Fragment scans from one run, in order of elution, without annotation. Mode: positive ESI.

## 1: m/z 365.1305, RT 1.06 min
105.032 2089
157.078 1076
159.029 1266
199.022 1582
202.892 1013
213.006 1456
219.059 1329
233.077 10000
236.982 2342
240.048 1899
243.097 1139
251.916 1392
292.693 1836
298.961 1519
303.050 1266
303.136 1329
363.181 1203

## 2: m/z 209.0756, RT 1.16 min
79.049 707
93.048 462
105.026 2147
144.957 679
149.018 544
149.058 10000
165.021 544
172.986 652
184.974 571
185.048 734
199.048 1005
205.960 435
206.999 679
209.079 7773

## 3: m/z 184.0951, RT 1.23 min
89.937 780
90.944 836
98.066 919
107.945 668
113.054 668
113.959 1198
115.991 641
126.087 1003
131.971 696
133.026 474
138.968 668
141.934 668
141.956 3425
159.967 10000
160.961 724
162.996 557
166.076 501
177.964 585
177.989 613

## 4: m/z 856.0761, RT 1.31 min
173.039 655
188.071 1012
205.108 952
233.080 8691
234.083 2084
235.059 10000
236.063 2202
237.063 506
239.090 893
261.105 506
413.015 565
464.057 595
491.008 536
515.911 506
528.947 506
542.566 595
579.022 655
601.960 744
604.740 565
622.030 1964
632.583 506
641.942 714
643.953 565
644.010 4375
645.019 804
689.375 744
693.379 744
784.775 536

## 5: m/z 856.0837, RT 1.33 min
177.046 903
185.111 742
188.067 710
213.077 936
233.079 10000
235.055 9873
236.049 1710
356.136 710
388.938 710
406.919 645
410.900 1032
428.924 871
491.552 710
507.884 1129
512.833 677
576.019 645
597.260 1355
624.918 1000
636.752 774
641.289 1000
644.012 3259
645.017 1838
646.589 1290
647.004 742
667.455 968
668.878 677
719.934 1194
752.985 710

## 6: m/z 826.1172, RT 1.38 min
146.068 801
188.068 2375
205.098 4917
206.105 1243
209.069 663
227.078 663
233.082 608
372.978 497
428.048 552
457.984 525
465.985 552
466.567 663
469.921 525
479.031 608
538.905 525
540.018 1354
545.910 497
584.936 525
592.460 939
602.897 663
607.853 497
609.757 552
622.032 10000
623.036 1050
624.041 525
643.984 1022
649.771 690
809.768 718

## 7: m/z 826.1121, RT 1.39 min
188.073 1680
189.073 391
205.098 4043
331.957 469
427.980 371
466.873 547
477.989 488
478.980 332
482.880 664
491.764 371
496.045 312
497.005 547
500.490 488
518.948 371
532.534 508
538.437 352
558.019 391
569.408 547
594.914 430
596.886 332
618.901 527
622.027 10000
623.034 2188
678.207 391
724.894 469
776.918 586
821.985 371

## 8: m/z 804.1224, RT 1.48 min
183.067 623
183.097 10000
183.808 934
184.099 1152
185.098 623
225.107 841
319.056 623
337.084 561
382.870 654
407.026 654
409.846 1028
463.476 623
495.873 685
507.943 685
508.955 623
509.940 654
522.903 654
541.433 623
588.936 623
590.041 934
598.046 623
599.932 810
601.553 810
632.398 592
644.016 2180
654.799 685
714.810 810
752.853 592

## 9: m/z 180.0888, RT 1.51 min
105.028 742
106.032 588
108.083 409
125.049 537
125.092 690
135.057 486
143.103 665
159.095 818
161.049 435
162.077 1765
171.083 10000
172.083 511
180.088 4604

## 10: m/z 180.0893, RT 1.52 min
127.004 578
144.060 896
159.027 607
159.085 549
161.020 1069
161.043 809
171.047 578
171.083 8730
171.220 549
180.089 10000

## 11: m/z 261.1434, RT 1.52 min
86.091 1411
96.988 815
107.046 596
125.092 2947
132.102 1411
133.102 878
139.003 815
143.102 5923
144.100 815
144.121 596
155.036 659
158.969 659
168.980 659
171.084 6895
172.077 690
180.061 721
180.090 10000
181.092 721
199.067 1787
209.983 627
217.071 1379
219.939 721
220.072 847
229.004 1003
243.031 3135
244.122 878
249.077 1035
252.855 784

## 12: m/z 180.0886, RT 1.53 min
84.945 287
91.043 287
109.054 471
121.029 264
125.097 310
126.051 345
135.057 609
139.961 310
144.055 356
145.014 218
145.061 287
159.066 413
162.081 321
166.051 746
168.024 218
171.084 10000
172.088 298
173.045 310
174.130 298
180.090 6729

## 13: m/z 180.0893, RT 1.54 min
84.953 250
125.094 596
129.976 250
137.018 211
143.104 1210
148.049 432
150.059 288
154.055 288
159.028 202
162.079 1777
168.090 327
170.075 375
171.083 10000
173.046 231
180.089 7646

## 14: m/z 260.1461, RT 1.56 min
83.080 1185
84.040 1042
86.090 1327
125.090 948
131.052 1707
142.972 948
143.105 6636
144.062 948
147.971 995
151.067 900
154.927 1090
163.024 995
170.984 1042
171.082 4739
171.914 1516
172.085 948
174.074 995
180.090 10000
189.019 1042
199.070 1422
215.033 995
215.113 1848
224.166 948
225.111 1138
228.003 1042
235.074 948
243.028 1848
257.063 1279

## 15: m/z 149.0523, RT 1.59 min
105.012 1953
105.028 10000
130.964 1250
134.938 1563

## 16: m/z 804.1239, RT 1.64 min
181.078 596
183.031 440
183.097 10000
184.101 1761
296.872 285
382.968 285
403.011 298
426.999 259
427.069 337
428.874 220
450.797 402
478.134 311
535.422 285
550.758 311
554.682 311
561.045 233
568.946 220
622.057 272
622.999 259
644.002 1283
645.010 453
650.835 453
660.967 246
661.484 518
671.872 259
686.328 350
706.990 324
783.000 233

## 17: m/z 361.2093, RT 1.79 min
89.056 759
95.047 759
119.074 2216
155.068 665
159.979 633
163.071 6074
164.077 854
168.070 633
195.076 1393
196.074 1076
202.114 665
202.139 1013
209.030 633
230.111 10000
232.069 854
237.117 791
242.140 791
246.990 696
248.953 1076
265.054 759
280.002 791
283.127 854
313.038 791
325.106 1013
338.894 1202
344.192 1266
353.011 791
361.206 3291

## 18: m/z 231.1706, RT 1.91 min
86.090 5814
95.080 5814
97.986 5580
98.981 6513
105.027 5580
132.100 10000
134.102 4186
150.009 4885
178.984 8840
181.918 4651
193.039 4885
193.906 4186
197.008 4885
199.992 6048
209.067 7673

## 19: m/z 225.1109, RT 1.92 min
84.955 581
109.057 901
127.109 640
129.062 930
149.054 581
158.999 668
163.932 698
164.011 843
165.090 959
173.998 756
180.034 1337
182.963 843
183.916 785
190.958 668
215.023 494
225.108 10000

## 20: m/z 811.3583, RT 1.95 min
239.119 994
258.059 1583
317.036 776
334.821 683
337.111 807
365.991 683
381.176 994
413.178 1242
424.037 683
450.856 776
451.531 714
452.032 776
453.173 807
460.527 807
482.468 994
493.046 807
508.258 1770
528.929 714
534.643 776
536.246 1460
564.491 901
576.888 745
599.499 1025
637.298 807
659.894 1056
709.944 745
721.162 1087
811.359 10000

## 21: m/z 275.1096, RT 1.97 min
81.063 474
137.129 454
174.966 395
198.111 533
204.019 494
207.024 356
223.101 415
230.120 375
231.020 375
244.067 533
247.085 435
253.026 553
267.050 395
275.111 10000

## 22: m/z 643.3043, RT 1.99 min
113.098 1182
139.004 1455
149.056 2228
186.083 1727
229.128 1136
262.974 1091
278.065 1591
299.141 1182
314.922 1182
318.964 1091
325.978 1409
358.984 1091
385.980 1500
387.187 10000
388.182 1227
411.020 1182
452.098 1364
469.050 1864
484.240 1136
495.104 1500
507.057 1364
508.037 1227
508.504 1136
544.965 1637
553.075 1318
615.774 1182
640.995 1364
643.303 8135

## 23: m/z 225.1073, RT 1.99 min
131.073 688
138.995 951
149.099 590
179.078 721
182.991 525
184.959 656
194.984 590
197.042 787
197.073 1639
199.069 590
203.046 885
206.986 787
208.103 721
215.036 590
217.076 721
225.109 10000

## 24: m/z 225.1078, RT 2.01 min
105.029 788
126.042 657
129.071 722
136.073 613
141.956 525
151.109 438
154.803 481
159.969 438
166.123 394
171.001 350
172.947 481
177.003 481
177.962 613
178.154 503
184.961 438
191.138 635
201.015 460
207.104 897
208.057 591
208.103 416
209.971 613
225.108 10000

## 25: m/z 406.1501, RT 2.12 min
104.066 995
151.037 1348
303.087 10000
304.088 1470
406.149 212

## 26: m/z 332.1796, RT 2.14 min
77.030 951
86.091 1711
95.056 815
116.052 707
120.078 3125
123.075 707
129.097 1820
130.065 1385
135.088 897
139.035 1711
140.038 679
141.040 734
149.058 10000
150.060 1793
151.038 2010
178.998 1250
197.133 679
201.126 815
204.992 679
220.086 1087
236.036 924
238.076 761
243.079 870
243.130 897
244.096 842
257.108 734
300.112 734
315.085 679

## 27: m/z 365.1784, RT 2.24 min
118.068 252
137.059 264
139.074 309
149.055 321
168.092 298
177.108 458
179.014 286
188.050 435
209.079 264
218.133 332
221.109 367
228.974 298
249.114 286
257.115 298
259.135 309
271.061 344
284.983 664
296.087 275
296.989 264
308.026 275
319.123 390
322.107 321
324.200 1260
345.112 286
347.168 3906
348.168 527
349.116 332
365.179 10000

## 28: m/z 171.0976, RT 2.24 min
83.082 928
105.026 1061
126.092 504
127.034 610
128.948 610
138.036 610
142.056 769
150.011 822
153.092 557
168.068 849
169.061 822
171.096 10000

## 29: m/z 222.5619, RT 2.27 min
81.034 5776
130.999 4443
131.045 5557
136.102 4888
149.090 5557
151.036 6221
161.016 4443
163.058 6001
163.076 4443
165.079 4888
165.121 6001
168.998 5557
173.023 5112
175.067 4666
178.997 4666
179.069 5332
180.981 5776
184.075 4666
187.079 5776
195.053 5557
196.046 5776
197.038 5332
201.002 4666
207.075 6221
208.051 6221
210.040 8667
211.053 10000
211.257 7554

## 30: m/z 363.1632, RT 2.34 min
107.038 515
119.005 660
145.021 619
167.066 1732
168.058 515
168.992 721
173.129 515
176.075 515
211.071 887
216.998 557
228.101 742
231.099 639
247.109 577
249.113 536
251.045 495
262.151 536
265.069 495
265.095 763
269.068 1113
271.047 515
282.097 495
301.138 598
317.097 536
318.128 495
323.006 536
344.080 495
357.119 536
363.163 10000

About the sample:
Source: Homo sapiens
Acquired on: maXis
Run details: material: skin; clinical group: healthy
Project: DrugMetabolism
Keywords: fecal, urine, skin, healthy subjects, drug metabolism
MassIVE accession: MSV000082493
